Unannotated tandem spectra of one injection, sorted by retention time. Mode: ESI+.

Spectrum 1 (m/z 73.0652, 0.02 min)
small peaks, up to 15% at m/z 56.050 / 60.261.
mid-size peaks, 15 to 50% at m/z 55.055.
big peaks, over 50% at m/z 73.065.

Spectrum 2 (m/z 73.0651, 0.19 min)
small peaks, up to 15% at m/z 53.422 / 53.802.
mid-size peaks, 15 to 50% at m/z 55.055 / 56.050.
big peaks, over 50% at m/z 73.065.

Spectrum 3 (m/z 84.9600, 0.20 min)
small peaks, up to 15% at m/z 57.034 / 67.017.
mid-size peaks, 15 to 50% at m/z 67.055 / 84.960.
big peaks, over 50% at m/z 56.965.

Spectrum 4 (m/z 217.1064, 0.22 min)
small peaks, up to 15% at m/z 55.055 / 83.049 / 101.060 / 129.055 / 130.979 / 131.002 / 132.995 / 158.974 / 199.096.
mid-size peaks, 15 to 50% at m/z 89.060 / 129.069 / 176.984.
big peaks, over 50% at m/z 69.070 / 111.044 / 111.117 / 155.070 / 173.080 / 217.105.

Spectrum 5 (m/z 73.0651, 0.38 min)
small peaks, up to 15% at m/z 56.050 / 62.695 / 64.873.
mid-size peaks, 15 to 50% at m/z 55.055.
big peaks, over 50% at m/z 73.065.

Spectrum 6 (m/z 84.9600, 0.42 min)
small peaks, up to 15% at m/z 50.956 / 67.017.
mid-size peaks, 15 to 50% at m/z 67.055 / 84.960.
big peaks, over 50% at m/z 56.965.

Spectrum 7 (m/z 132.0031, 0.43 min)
small peaks, up to 15% at m/z 60.045 / 73.065 / 73.938 / 79.975 / 86.060 / 87.044 / 91.055 / 105.070 / 114.055 / 115.076 / 115.964.
mid-size peaks, 15 to 50% at m/z 90.948.
big peaks, over 50% at m/z 72.938 / 113.964.

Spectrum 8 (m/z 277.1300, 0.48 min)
small peaks, up to 15% at m/z 87.008 / 105.018 / 111.008 / 114.091 / 133.049 / 139.003 / 158.053 / 213.924 / 235.870 / 253.881.
mid-size peaks, 15 to 50% at m/z 115.039 / 129.018.
big peaks, over 50% at m/z 157.049.

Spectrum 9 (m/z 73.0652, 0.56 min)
mid-size peaks, 15 to 50% at m/z 64.214.
big peaks, over 50% at m/z 73.065.

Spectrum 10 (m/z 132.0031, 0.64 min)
small peaks, up to 15% at m/z 60.045 / 73.065 / 73.938 / 86.060 / 87.044 / 88.005 / 89.002 / 91.054 / 105.070 / 114.055 / 114.091 / 115.075 / 115.964.
mid-size peaks, 15 to 50% at m/z 90.948.
big peaks, over 50% at m/z 72.938 / 113.964.

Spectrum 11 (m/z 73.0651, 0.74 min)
small peaks, up to 15% at m/z 51.486 / 67.617.
mid-size peaks, 15 to 50% at m/z 55.055.
big peaks, over 50% at m/z 73.065.

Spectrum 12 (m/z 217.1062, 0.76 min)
small peaks, up to 15% at m/z 55.055 / 91.054 / 101.060 / 131.001 / 132.994 / 156.073 / 158.974 / 199.095.
mid-size peaks, 15 to 50% at m/z 83.049 / 89.060 / 111.044 / 129.070 / 176.984.
big peaks, over 50% at m/z 69.070 / 111.117 / 155.070 / 173.080 / 217.105.

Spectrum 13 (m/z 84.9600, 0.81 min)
mid-size peaks, 15 to 50% at m/z 67.017 / 67.055.
big peaks, over 50% at m/z 56.965 / 84.960.

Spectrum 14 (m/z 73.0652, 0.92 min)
small peaks, up to 15% at m/z 51.840 / 56.050 / 65.508 / 66.834 / 66.995.
mid-size peaks, 15 to 50% at m/z 55.055.
big peaks, over 50% at m/z 73.065.

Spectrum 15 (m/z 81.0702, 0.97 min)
big peaks, over 50% at m/z 79.055 / 81.070.

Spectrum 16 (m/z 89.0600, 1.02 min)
small peaks, up to 15% at m/z 89.060.
mid-size peaks, 15 to 50% at m/z 56.965 / 72.081.
big peaks, over 50% at m/z 61.029 / 72.045.

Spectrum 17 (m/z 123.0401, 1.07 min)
small peaks, up to 15% at m/z 56.965 / 69.983 / 70.013 / 79.018 / 79.055 / 81.070 / 82.014 / 86.956 / 87.994 / 88.023 / 100.024 / 106.004.
mid-size peaks, 15 to 50% at m/z 68.983.
big peaks, over 50% at m/z 86.993 / 105.003.

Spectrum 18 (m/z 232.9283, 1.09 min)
small peaks, up to 15% at m/z 204.113 / 205.110 / 222.943 / 223.085.
mid-size peaks, 15 to 50% at m/z 145.018 / 147.033 / 163.028 / 176.938 / 191.023 / 191.059 / 204.933 / 208.955.
big peaks, over 50% at m/z 84.960 / 158.928 / 186.922 / 205.074 / 214.917 / 232.927.

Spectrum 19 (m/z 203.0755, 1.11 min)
small peaks, up to 15% at m/z 85.014 / 98.975 / 103.024 / 116.986 / 129.039 / 131.055 / 145.017 / 147.050 / 149.065 / 161.011 / 163.027 / 175.045 / 176.083 / 185.065 / 193.091.
mid-size peaks, 15 to 50% at m/z 84.960.
big peaks, over 50% at m/z 175.081 / 203.076.

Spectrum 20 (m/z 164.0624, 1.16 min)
small peaks, up to 15% at m/z 100.991 / 102.970 / 118.034 / 119.001 / 124.024 / 146.036 / 147.032.
mid-size peaks, 15 to 50% at m/z 86.956 / 86.964 / 86.993 / 105.003 / 142.034 / 146.996 / 147.013 / 147.050.
big peaks, over 50% at m/z 82.014 / 84.960 / 100.024.

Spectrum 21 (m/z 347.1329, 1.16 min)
small peaks, up to 15% at m/z 84.960 / 158.928 / 186.922 / 198.940 / 204.933 / 218.983 / 233.931 / 234.961 / 235.008 / 251.021 / 253.019 / 258.929 / 269.031 / 307.048.
mid-size peaks, 15 to 50% at m/z 216.950 / 250.938.
big peaks, over 50% at m/z 214.917 / 232.927.

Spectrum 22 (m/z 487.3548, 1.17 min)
small peaks, up to 15% at m/z 84.960 / 158.928 / 186.923 / 198.940 / 204.933 / 215.921 / 217.952 / 218.911 / 234.960 / 236.921 / 344.873 / 346.909 / 348.942 / 362.884.
mid-size peaks, 15 to 50% at m/z 216.950 / 250.939.
big peaks, over 50% at m/z 214.917 / 232.928.

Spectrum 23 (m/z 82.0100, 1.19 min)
small peaks, up to 15% at m/z 56.966 / 58.998 / 62.024.
mid-size peaks, 15 to 50% at m/z 80.035.
big peaks, over 50% at m/z 71.030.

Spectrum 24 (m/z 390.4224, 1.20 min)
small peaks, up to 15% at m/z 84.960 / 149.023 / 186.922 / 198.940 / 215.921 / 217.952 / 218.911 / 218.948 / 234.931 / 236.921 / 274.940 / 346.907 / 362.885.
mid-size peaks, 15 to 50% at m/z 216.950 / 234.961 / 250.938.
big peaks, over 50% at m/z 214.917 / 232.927.

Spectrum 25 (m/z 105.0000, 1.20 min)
small peaks, up to 15% at m/z 56.965 / 69.983 / 84.015 / 84.960 / 87.994.
mid-size peaks, 15 to 50% at m/z 105.003.
big peaks, over 50% at m/z 68.983 / 86.993.

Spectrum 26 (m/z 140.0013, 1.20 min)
small peaks, up to 15% at m/z 56.965 / 58.998 / 84.960 / 85.963 / 86.956 / 86.964 / 98.975 / 118.035 / 123.040.
big peaks, over 50% at m/z 82.014 / 100.024.

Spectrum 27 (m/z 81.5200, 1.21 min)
small peaks, up to 15% at m/z 56.965 / 58.998 / 60.958 / 62.024 / 72.028.
big peaks, over 50% at m/z 71.030.

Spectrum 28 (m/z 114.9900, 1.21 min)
small peaks, up to 15% at m/z 60.958 / 69.070 / 71.030 / 72.028 / 80.035 / 82.014 / 88.076 / 97.991 / 100.024.
big peaks, over 50% at m/z 56.965.

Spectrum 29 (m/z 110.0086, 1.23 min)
small peaks, up to 15% at m/z 62.017 / 62.899 / 70.013 / 88.023.
big peaks, over 50% at m/z 56.965 / 79.018.

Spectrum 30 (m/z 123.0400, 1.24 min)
small peaks, up to 15% at m/z 56.965 / 69.983 / 79.018 / 82.014 / 86.956 / 87.994 / 100.024 / 106.004.
mid-size peaks, 15 to 50% at m/z 105.003.
big peaks, over 50% at m/z 68.983 / 86.993.

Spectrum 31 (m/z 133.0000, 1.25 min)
small peaks, up to 15% at m/z 69.984 / 84.960 / 87.994 / 97.001 / 97.991 / 106.004 / 114.988 / 115.012 / 132.998.
mid-size peaks, 15 to 50% at m/z 68.983 / 105.003.
big peaks, over 50% at m/z 56.965 / 86.993.

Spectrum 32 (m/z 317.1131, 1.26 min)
small peaks, up to 15% at m/z 113.930 / 186.923 / 188.956 / 200.973 / 202.972 / 204.933 / 218.947 / 219.984 / 234.937 / 250.939 / 295.014.
mid-size peaks, 15 to 50% at m/z 84.960 / 198.941 / 218.983 / 234.961.
big peaks, over 50% at m/z 214.917 / 216.950 / 232.928.

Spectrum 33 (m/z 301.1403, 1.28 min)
small peaks, up to 15% at m/z 188.955 / 204.933 / 232.021 / 232.982 / 236.961 / 245.077 / 250.937 / 254.930.
mid-size peaks, 15 to 50% at m/z 84.960 / 186.923 / 214.971 / 216.950 / 218.910 / 234.961 / 236.921.
big peaks, over 50% at m/z 214.917 / 232.927 / 301.139.

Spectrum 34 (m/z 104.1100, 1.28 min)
small peaks, up to 15% at m/z 56.965 / 58.066 / 60.081.
mid-size peaks, 15 to 50% at m/z 68.983 / 86.993.
big peaks, over 50% at m/z 104.107.

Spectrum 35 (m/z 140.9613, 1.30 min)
small peaks, up to 15% at m/z 56.965 / 81.070 / 84.012 / 84.960 / 88.953 / 95.085 / 101.008 / 102.022 / 113.963 / 118.035 / 119.019 / 119.036 / 124.024 / 130.010.
mid-size peaks, 15 to 50% at m/z 83.015 / 101.025.
big peaks, over 50% at m/z 82.014 / 100.024.

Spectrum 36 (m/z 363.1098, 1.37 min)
small peaks, up to 15% at m/z 84.960 / 98.937 / 152.974 / 191.059 / 198.939 / 204.933 / 230.965 / 253.074 / 297.065.
mid-size peaks, 15 to 50% at m/z 186.922 / 216.950 / 234.960 / 250.937.
big peaks, over 50% at m/z 214.917 / 232.927.

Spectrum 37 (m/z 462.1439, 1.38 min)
small peaks, up to 15% at m/z 68.953 / 149.045 / 167.056 / 185.114 / 234.961 / 341.018 / 360.024.
mid-size peaks, 15 to 50% at m/z 73.047 / 216.951 / 250.938.
big peaks, over 50% at m/z 214.917 / 232.927 / 359.028.

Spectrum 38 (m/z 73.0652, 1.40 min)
small peaks, up to 15% at m/z 50.637 / 54.190 / 55.055 / 56.050 / 57.300 / 62.942 / 64.227.
mid-size peaks, 15 to 50% at m/z 73.065.
big peaks, over 50% at m/z 56.965.

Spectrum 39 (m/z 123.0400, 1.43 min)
small peaks, up to 15% at m/z 56.965 / 69.983 / 70.013 / 79.018 / 79.055 / 81.070 / 82.014 / 86.956 / 87.994 / 88.023 / 100.024 / 106.004.
mid-size peaks, 15 to 50% at m/z 68.983.
big peaks, over 50% at m/z 86.993 / 105.003.

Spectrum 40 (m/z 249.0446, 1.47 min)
small peaks, up to 15% at m/z 84.960 / 118.078 / 130.004 / 144.020 / 171.014 / 173.029 / 177.024 / 190.026 / 231.107.
mid-size peaks, 15 to 50% at m/z 147.013 / 155.018 / 159.014 / 161.029 / 161.096 / 249.044.
big peaks, over 50% at m/z 129.003 / 143.018 / 189.024.

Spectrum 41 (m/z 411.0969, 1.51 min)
small peaks, up to 15% at m/z 161.030 / 189.024 / 203.038 / 228.042 / 232.036 / 249.046 / 263.061 / 292.057 / 305.072.
mid-size peaks, 15 to 50% at m/z 143.018 / 155.018 / 167.018 / 185.029 / 231.034 / 246.052.
big peaks, over 50% at m/z 227.039 / 245.050 / 291.055.

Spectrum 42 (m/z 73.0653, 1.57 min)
small peaks, up to 15% at m/z 50.156 / 50.250 / 60.260 / 61.210 / 70.173.
mid-size peaks, 15 to 50% at m/z 55.055.
big peaks, over 50% at m/z 56.965 / 73.065.

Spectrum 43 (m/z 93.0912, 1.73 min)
small peaks, up to 15% at m/z 58.992 / 58.998 / 72.028 / 75.026 / 77.039 / 79.018 / 82.014.
mid-size peaks, 15 to 50% at m/z 80.035 / 91.054.
big peaks, over 50% at m/z 56.965 / 71.029.

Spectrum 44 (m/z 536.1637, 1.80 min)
small peaks, up to 15% at m/z 73.047 / 91.057 / 103.026 / 132.038 / 158.091 / 193.052 / 524.986 / 532.166.
mid-size peaks, 15 to 50% at m/z 149.045 / 167.055 / 281.051 / 344.974.
big peaks, over 50% at m/z 299.060.

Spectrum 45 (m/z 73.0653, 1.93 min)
small peaks, up to 15% at m/z 54.446 / 55.579 / 56.050 / 64.167.
mid-size peaks, 15 to 50% at m/z 55.055.
big peaks, over 50% at m/z 73.065.

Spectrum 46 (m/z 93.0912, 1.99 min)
small peaks, up to 15% at m/z 57.034 / 71.029 / 77.039 / 90.023.
mid-size peaks, 15 to 50% at m/z 75.027 / 91.054.
big peaks, over 50% at m/z 56.965.

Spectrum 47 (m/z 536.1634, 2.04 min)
small peaks, up to 15% at m/z 73.047 / 73.930 / 90.019 / 91.058 / 167.056 / 185.132 / 225.282 / 235.807 / 246.126 / 262.877 / 300.061 / 344.973 / 359.028 / 415.038 / 418.854.
mid-size peaks, 15 to 50% at m/z 149.045 / 281.051.
big peaks, over 50% at m/z 299.061.

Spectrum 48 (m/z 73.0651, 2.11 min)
small peaks, up to 15% at m/z 53.003 / 56.050.
mid-size peaks, 15 to 50% at m/z 55.055.
big peaks, over 50% at m/z 73.065.

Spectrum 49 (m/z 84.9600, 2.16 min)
small peaks, up to 15% at m/z 67.017 / 67.055.
mid-size peaks, 15 to 50% at m/z 84.960.
big peaks, over 50% at m/z 56.965.

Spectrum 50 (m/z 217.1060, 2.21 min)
small peaks, up to 15% at m/z 55.055 / 67.055 / 73.065 / 83.049 / 91.054 / 101.060 / 130.979 / 147.080 / 158.974 / 176.984.
mid-size peaks, 15 to 50% at m/z 89.060 / 111.044.
big peaks, over 50% at m/z 69.070 / 111.117 / 129.070 / 155.070 / 173.080 / 217.105.

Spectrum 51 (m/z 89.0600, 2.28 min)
small peaks, up to 15% at m/z 89.060.
mid-size peaks, 15 to 50% at m/z 56.965 / 72.081.
big peaks, over 50% at m/z 61.029 / 72.045.

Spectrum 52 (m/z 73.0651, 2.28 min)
small peaks, up to 15% at m/z 50.900 / 56.050 / 63.091.
mid-size peaks, 15 to 50% at m/z 55.055.
big peaks, over 50% at m/z 73.065.

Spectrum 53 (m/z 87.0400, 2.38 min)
small peaks, up to 15% at m/z 58.977 / 59.050.
mid-size peaks, 15 to 50% at m/z 70.066.
big peaks, over 50% at m/z 56.965.

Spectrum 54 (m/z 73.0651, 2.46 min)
small peaks, up to 15% at m/z 51.057 / 51.493 / 51.690 / 52.938 / 56.050 / 56.965.
mid-size peaks, 15 to 50% at m/z 55.055.
big peaks, over 50% at m/z 73.065.

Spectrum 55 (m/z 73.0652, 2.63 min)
small peaks, up to 15% at m/z 56.050 / 58.139 / 70.057.
mid-size peaks, 15 to 50% at m/z 55.055.
big peaks, over 50% at m/z 73.065.

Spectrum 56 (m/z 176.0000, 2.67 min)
small peaks, up to 15% at m/z 78.997 / 95.086 / 96.044 / 96.961 / 97.007 / 106.992 / 114.971 / 121.101 / 125.002 / 128.950 / 135.945 / 157.990 / 158.002 / 158.961.
mid-size peaks, 15 to 50% at m/z 176.001.
big peaks, over 50% at m/z 149.023.

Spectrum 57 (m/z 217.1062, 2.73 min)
small peaks, up to 15% at m/z 55.055 / 57.070 / 73.065 / 83.049 / 91.054 / 101.060 / 117.070 / 129.127 / 147.080 / 176.001.
mid-size peaks, 15 to 50% at m/z 89.060 / 111.044 / 129.070.
big peaks, over 50% at m/z 69.070 / 111.117 / 155.070 / 173.080 / 217.106.

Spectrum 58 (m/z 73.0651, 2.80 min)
small peaks, up to 15% at m/z 53.417 / 56.050 / 56.965 / 58.997 / 59.714 / 62.691.
mid-size peaks, 15 to 50% at m/z 55.055.
big peaks, over 50% at m/z 73.065.

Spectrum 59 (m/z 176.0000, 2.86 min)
small peaks, up to 15% at m/z 59.050 / 78.997 / 96.045 / 96.961 / 97.008 / 106.992 / 114.971 / 121.101 / 125.002 / 128.950 / 130.966 / 135.945 / 148.976 / 157.990 / 158.003.
mid-size peaks, 15 to 50% at m/z 176.001.
big peaks, over 50% at m/z 149.023.

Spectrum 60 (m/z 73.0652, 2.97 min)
small peaks, up to 15% at m/z 53.003 / 54.327 / 56.050 / 56.965 / 67.770.
mid-size peaks, 15 to 50% at m/z 55.055.
big peaks, over 50% at m/z 73.065.

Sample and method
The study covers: Bacteria, Fungi
MS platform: Q Exactive Plus
Run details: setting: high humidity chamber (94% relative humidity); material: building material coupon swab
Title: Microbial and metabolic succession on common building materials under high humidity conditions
